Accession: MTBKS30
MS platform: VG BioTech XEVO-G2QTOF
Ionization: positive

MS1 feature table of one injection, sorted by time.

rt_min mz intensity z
4.58 624.284 2.8e2 -
4.58 171.991 2.3e2 -
4.58 465.136 2.0e2 -
4.58 142.124 1.4e2 -
4.58 817.240 1.4e2 -
4.59 301.071 3.4e2 -
4.59 211.130 1.5e2 -
4.59 705.245 3.3e2 -
4.59 471.164 1.5e2 -
4.60 102.012 2.2e2 -
4.60 287.054 1.9e2 -
4.60 607.808 1.8e2 -
4.60 154.990 1.4e2 -
4.60 745.217 1.2e2 -
4.61 181.117 2.1e2 -
4.61 197.116 1.6e2 -
4.61 191.146 2.7e2 -
4.61 235.131 2.0e2 -
4.61 147.929 1.3e2 -
4.62 590.285 2.4e2 -
4.62 706.228 1.3e2 -
4.62 211.134 2.6e2 -
4.62 143.042 2.1e2 -
4.62 308.090 1.4e2 -
4.62 269.135 1.2e2 -
4.63 253.145 1.7e2 -
4.63 125.094 1.5e2 -
4.63 251.127 2.5e2 -
4.63 233.118 2.4e2 -
4.63 469.143 2.1e2 -
4.63 182.982 2.0e2 -
4.63 625.170 1.7e2 -
4.63 143.106 1.6e2 -
4.63 224.163 1.4e2 -
4.63 236.143 3.0e2 -
4.63 89.505 1.8e2 -
4.64 112.017 2.8e2 -
4.64 186.955 2.3e2 -
4.64 181.122 1.5e2 -
4.64 125.098 1.4e2 -
4.64 565.220 2.1e2 -
4.64 133.098 2.0e2 -
4.64 139.990 1.5e2 -
4.64 608.269 1.3e2 -
4.64 175.153 1.3e2 -
4.64 105.019 1.2e2 -
4.64 243.088 4.1e2 -
4.64 777.254 2.3e2 -
4.64 629.158 1.8e2 -
4.64 199.988 1.7e2 -
4.65 604.251 2.2e2 -
4.65 565.116 1.8e2 -
4.65 130.011 1.8e2 -
4.65 127.039 1.6e2 -
4.65 433.103 1.6e2 -
4.65 185.154 1.2e2 -
4.68 634.203 2.0e2 1
4.68 581.206 1.8e2 -
4.68 186.959 2.7e2 -
4.68 630.190 2.6e2 -
4.68 606.268 1.9e2 -
4.69 604.268 1.4e2 -
4.69 153.125 1.2e2 -
4.70 173.152 2.5e2 -
4.70 99.079 1.6e2 -
4.71 514.275 1.6e2 -
4.71 125.094 1.5e2 -
4.71 514.295 1.4e2 -
4.71 182.960 1.3e2 -
4.71 633.215 2.7e2 -
4.71 207.133 1.9e2 -
4.71 834.263 1.8e2 -
4.71 111.522 1.3e2 -
4.71 130.006 3.2e2 -
4.71 141.958 1.5e2 -
4.71 609.164 1.3e2 -
4.72 128.948 3.0e2 -
4.72 184.984 1.4e2 -
4.72 877.576 2.3e2 1
4.72 625.149 2.2e2 -
4.72 211.130 2.1e2 -
4.72 225.153 1.4e2 -
4.72 819.307 3.1e2 -
4.72 648.286 2.9e2 -
4.72 878.169 2.2e2 -
4.72 527.180 2.2e2 -
4.72 195.138 1.9e2 -
4.72 148.060 1.6e2 -
4.72 197.116 1.5e2 -
4.73 163.041 2.1e2 -
4.73 175.149 3.7e2 -
4.73 133.098 2.0e2 -
4.73 193.121 1.4e2 -
4.73 111.985 1.4e2 -
4.74 209.155 3.4e2 -
4.74 877.974 2.5e2 -
4.74 606.279 1.5e2 -
4.74 182.983 1.5e2 -
4.74 141.091 1.4e2 -
4.74 877.757 1.3e2 -
4.74 457.205 4.0e2 -
4.74 630.197 2.2e2 -
4.74 620.244 1.4e2 -
4.74 209.153 3.9e2 -
4.74 820.276 3.6e2 -
4.74 143.039 2.4e2 -
4.74 154.992 1.3e2 -
4.75 169.971 1.9e2 -
4.75 133.101 1.7e2 -
4.75 439.198 3.5e2 1
4.75 877.772 2.8e2 -
4.75 128.951 2.2e2 -
4.75 634.216 2.2e2 -
4.75 620.257 1.9e2 -
4.75 199.986 1.8e2 -
4.75 690.210 1.4e2 -
4.75 303.044 1.3e2 -
4.75 192.143 1.3e2 -
4.76 634.244 1.8e2 -
4.76 566.209 2.1e2 1
4.76 186.955 2.0e2 -
4.77 560.399 2.2e2 1
4.78 141.091 1.5e2 -
4.78 110.019 3.9e2 -
4.78 389.157 1.5e2 -
4.79 662.231 3.0e2 -
4.79 762.285 2.2e2 -
4.80 433.114 3.3e2 -
4.80 509.183 2.4e2 -
4.80 211.129 1.7e2 -
4.80 224.162 1.5e2 -
4.80 169.977 3.6e2 -
4.80 835.300 3.5e2 -
4.80 661.254 3.5e2 -
4.80 123.116 1.3e2 -
4.84 690.222 3.4e2 -
4.84 235.170 1.3e2 -
4.85 543.769 2.0e2 -
4.85 181.124 1.4e2 -
4.86 690.244 2.1e2 -
4.86 128.948 1.6e2 -
4.86 224.167 1.3e2 -
4.87 562.417 2.1e2 -
4.87 779.252 1.8e2 -
4.87 553.255 3.8e2 -
4.87 469.144 1.6e2 -
4.87 269.138 1.4e2 -
4.88 110.018 2.4e2 -
4.88 195.138 2.3e2 -
4.88 128.952 2.0e2 -
4.88 554.248 1.9e2 -
4.88 130.968 2.9e2 -
4.88 553.235 2.5e2 -
4.89 650.233 1.8e2 -
4.89 630.207 1.2e2 -
4.89 102.011 1.6e2 -
4.89 571.262 1.5e2 -
4.89 184.984 1.3e2 -
4.90 163.037 1.5e2 -
4.90 359.281 3.8e2 -
4.90 484.208 2.3e2 -
4.90 777.281 2.2e2 -
4.90 459.222 1.9e2 -
4.90 483.218 1.9e2 -
4.90 99.079 1.3e2 -
4.90 835.299 2.1e2 -
4.90 147.931 1.4e2 -
4.91 148.061 1.3e2 -
4.91 421.182 3.4e2 -
4.91 511.200 2.9e2 -
4.91 502.216 2.0e2 -
4.91 143.043 1.5e2 -
4.91 171.992 1.5e2 -
4.91 656.161 1.4e2 -
4.91 484.199 3.0e2 1
4.91 655.153 1.6e2 -
4.91 186.958 1.2e2 -
4.92 778.246 2.3e2 -
4.92 125.095 2.0e2 -
4.92 505.205 2.0e2 -
4.92 610.159 1.9e2 -
4.92 655.167 1.9e2 -
4.92 484.264 1.8e2 -
4.92 89.507 1.7e2 -
4.92 777.229 1.6e2 -
4.92 484.280 1.3e2 -
4.92 169.121 1.9e2 -
4.92 321.243 1.9e2 -
4.92 173.152 1.7e2 -
4.92 211.172 1.3e2 -
4.93 209.153 3.5e2 -
4.93 618.243 2.7e2 -
4.93 421.192 2.6e2 -
4.93 359.274 2.3e2 -
4.93 502.271 1.8e2 -
4.93 611.176 1.6e2 -
4.93 579.142 1.5e2 -
4.93 219.140 1.4e2 -
4.93 610.174 2.5e2 -
4.93 440.193 1.5e2 -
4.93 611.154 1.3e2 -
4.94 133.101 3.4e2 -
4.94 495.160 2.8e2 -
4.94 156.967 1.4e2 -
4.94 251.126 1.3e2 -
4.94 323.249 1.2e2 -
4.94 224.166 2.2e2 -
4.94 186.955 1.8e2 -
4.94 202.951 1.5e2 -
4.94 555.190 1.4e2 -
4.94 163.040 3.8e2 -
4.94 130.966 3.5e2 -
4.94 484.192 1.5e2 -
4.94 511.201 1.5e2 -
4.94 193.121 1.4e2 -
4.95 495.169 3.6e2 -
4.95 483.181 2.8e2 -
4.95 181.120 2.0e2 -
4.95 834.301 1.8e2 -
4.95 137.095 1.6e2 -
4.95 211.133 1.6e2 -
4.95 449.116 1.4e2 -
4.95 171.990 1.2e2 -
4.95 449.100 3.1e2 -
4.95 579.163 1.4e2 -
4.95 655.181 1.2e2 -
4.95 483.205 3.3e2 -
4.95 620.234 2.8e2 -
4.95 155.107 1.5e2 -
4.95 213.153 1.3e2 -
4.95 581.206 2.7e2 -
4.95 182.986 1.6e2 -
4.95 207.138 1.5e2 -
4.95 147.931 1.4e2 -
4.96 133.097 1.9e2 -
4.96 154.989 1.8e2 -
4.96 128.949 2.8e2 -
4.96 153.128 2.6e2 -
4.96 190.958 1.7e2 -
4.96 197.118 1.4e2 -
4.96 449.108 3.4e2 -
4.96 509.182 2.5e2 -
4.96 199.027 1.5e2 -
4.97 631.271 2.4e2 -
4.97 184.982 1.6e2 -
4.97 630.279 3.0e2 -
4.97 135.116 1.4e2 -
4.98 345.303 4.0e2 -
4.98 195.139 2.3e2 -
4.98 309.280 1.6e2 -
4.98 211.166 2.4e2 -
4.98 507.348 1.7e2 -
4.98 90.505 1.6e2 -
4.98 182.982 1.6e2 -
4.98 609.166 1.5e2 -
4.98 834.246 1.3e2 -
4.98 143.039 3.0e2 -
4.98 211.174 1.8e2 -
4.98 839.352 1.6e2 -
4.98 630.291 1.3e2 -
4.98 621.253 3.1e2 -
4.98 459.225 1.5e2 -
4.99 169.086 1.3e2 -
4.99 169.975 2.9e2 -
4.99 624.287 2.8e2 -
4.99 128.950 2.6e2 -
4.99 163.038 2.3e2 -
4.99 224.165 2.1e2 -
4.99 149.930 1.7e2 -
4.99 345.297 3.0e2 1
4.99 128.947 2.0e2 -
4.99 805.301 1.8e2 -
4.99 195.136 1.5e2 -
5.00 835.268 1.6e2 -
5.00 805.283 1.6e2 -
5.00 143.041 1.4e2 -
5.00 835.291 1.3e2 -
5.02 137.094 1.5e2 -
5.02 199.987 1.4e2 -
5.02 94.044 1.4e2 -
5.02 620.268 1.4e2 -
5.02 834.270 3.2e2 -
5.02 627.179 1.8e2 -
5.02 416.337 1.7e2 -
5.03 184.988 2.3e2 -
5.03 249.149 1.7e2 -
5.03 181.118 1.2e2 -
5.03 309.205 1.2e2 -
5.03 102.010 1.6e2 -
5.03 209.152 2.5e2 -
5.03 186.956 2.4e2 -
5.03 102.013 2.3e2 -
5.03 417.353 2.2e2 -
5.03 171.148 2.1e2 -
5.03 111.523 1.4e2 -
5.03 343.285 1.3e2 -
5.03 806.303 1.3e2 -
5.04 155.107 1.8e2 -
5.04 130.007 3.7e2 -
5.04 416.351 2.6e2 -
5.04 509.186 2.4e2 -
5.04 89.506 1.4e2 -
5.04 123.116 1.4e2 -
5.04 184.980 1.3e2 -
5.04 449.101 2.4e2 -
5.04 689.237 2.0e2 -
5.04 175.147 1.8e2 -
5.04 127.037 1.3e2 -
5.04 171.991 1.2e2 -
5.05 143.038 2.0e2 -
5.05 153.125 1.7e2 -
5.05 416.361 1.6e2 -
5.05 604.257 1.5e2 -
5.05 586.253 2.1e2 -
5.05 659.390 1.4e2 -
5.05 209.149 2.2e2 -
5.06 449.111 2.6e2 -
5.06 148.060 1.4e2 -
5.07 511.187 2.2e2 -
5.07 181.123 1.7e2 -
5.07 491.185 1.7e2 -
5.08 149.929 1.8e2 -
5.08 749.295 1.7e2 -
5.08 765.128 1.4e2 -
5.09 163.037 2.4e2 -
5.09 1249.323 2.2e2 -
5.09 763.143 2.1e2 -
5.09 761.131 1.8e2 -
5.10 183.140 2.2e2 -
5.11 809.095 1.3e2 -
5.12 610.162 1.5e2 -
5.12 188.955 1.3e2 -
5.15 449.104 2.1e2 -
5.15 169.084 1.4e2 -
5.20 1024.036 2.3e2 -
5.20 493.183 1.3e2 -
5.21 361.089 3.7e2 -
5.21 130.963 2.2e2 -
5.21 537.212 2.2e2 -
5.21 1023.288 1.6e2 -
5.22 130.967 2.7e2 -
5.22 149.931 1.2e2 -
5.23 1104.608 3.8e2 -
5.23 191.143 1.4e2 -
5.23 724.371 2.2e2 -
5.23 608.279 1.3e2 -
5.24 442.260 1.9e2 -
5.24 1104.341 1.6e2 2
5.24 671.433 1.6e2 -
5.25 186.955 1.8e2 -
5.25 224.165 1.5e2 -
5.26 143.042 1.5e2 -
5.27 130.007 2.3e2 -
5.27 169.975 1.6e2 -
5.27 155.107 1.5e2 -
5.28 819.279 2.1e2 -
5.28 449.112 2.0e2 -
5.28 563.203 1.9e2 -
5.28 819.316 1.9e2 -
5.28 171.150 1.7e2 -
5.31 163.038 2.3e2 -
5.31 209.151 1.8e2 -
5.33 720.155 2.1e2 -
5.33 143.037 1.9e2 -
5.33 467.198 1.5e2 -
5.33 147.931 1.5e2 -
5.33 745.127 1.4e2 -
5.34 453.264 2.6e2 -
5.34 747.148 2.0e2 -
5.34 632.285 1.8e2 -
5.34 653.168 1.8e2 -
5.36 528.213 1.7e2 -
5.37 628.255 3.8e2 -
5.37 725.375 3.4e2 -
5.37 737.330 2.4e2 -
5.37 509.189 2.2e2 -
5.37 211.134 1.7e2 -
5.37 646.258 1.5e2 -
5.38 761.245 1.7e2 -
5.38 653.155 1.6e2 -
5.39 628.269 2.4e2 -
5.39 554.239 1.8e2 -
5.40 155.104 1.9e2 -
5.41 619.263 1.4e2 -
5.41 442.254 1.4e2 -
5.42 463.197 3.2e2 -
5.42 579.193 3.2e2 -
5.42 186.957 2.4e2 -
5.42 169.977 2.3e2 -
5.42 648.410 1.9e2 1
5.42 567.200 1.7e2 -
5.42 442.272 1.7e2 -
5.42 287.058 2.5e2 -
5.42 123.080 2.2e2 -
5.45 487.186 3.1e2 -
5.45 467.248 2.0e2 -
5.45 143.038 1.4e2 -
5.45 485.266 2.8e2 -
5.45 130.007 2.5e2 -
5.45 127.040 1.8e2 -
